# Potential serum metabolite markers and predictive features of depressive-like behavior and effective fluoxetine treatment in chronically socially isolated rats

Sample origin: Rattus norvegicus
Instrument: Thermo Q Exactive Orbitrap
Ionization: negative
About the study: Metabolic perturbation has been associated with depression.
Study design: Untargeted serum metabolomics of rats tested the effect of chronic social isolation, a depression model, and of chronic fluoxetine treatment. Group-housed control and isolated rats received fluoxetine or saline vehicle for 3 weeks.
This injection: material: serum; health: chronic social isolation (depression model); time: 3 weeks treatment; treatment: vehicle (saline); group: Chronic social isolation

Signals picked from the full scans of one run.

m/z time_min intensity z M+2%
283.0757 6.47 3.1e4 - -
742.5397 6.47 1.4e4 - -
480.1145 6.53 3.2e5 1 -
86.0001 6.53 2.5e5 - -
75.0090 6.53 1.4e5 - -
185.0230 6.53 1.1e5 - -
173.0576 6.53 4.5e4 - -
306.1015 6.53 2.8e4 - -
173.0465 6.53 1.8e4 - -
672.4691 6.53 1.2e4 - -
157.0516 6.53 1.0e4 - -
246.0078 6.58 2.5e5 - -
453.0957 6.58 2.4e5 - -
433.1139 6.58 1.7e5 - -
228.0103 6.58 1.5e5 - -
191.0205 6.58 1.4e5 - -
710.2670 6.58 9.6e4 - -
89.0148 6.58 3.2e4 - -
115.0050 6.58 3.0e4 - -
136.9926 6.58 2.9e4 - -
278.6063 6.58 2.7e4 - -
164.8919 6.58 2.5e4 - -
264.0548 6.58 2.3e4 - -
94.9816 6.58 2.1e4 - -
96.9610 6.58 2.1e4 - -
414.0323 6.58 1.8e4 - -
391.0882 6.58 1.6e4 - -
200.9870 6.58 1.5e4 - -
152.9874 6.58 1.2e4 - -
362.8751 6.58 1.0e4 - -
163.0623 6.63 4.1e5 1 -
289.0387 6.63 3.4e5 - -
164.0589 6.63 2.1e5 - -
116.9299 6.63 1.9e5 - -
279.6141 6.63 1.5e5 2 -
269.0877 6.63 1.5e5 - -
376.6433 6.63 1.5e5 2 -
512.2680 6.63 1.4e5 1 -
173.9984 6.63 1.0e5 - -
261.0785 6.63 9.7e4 - -
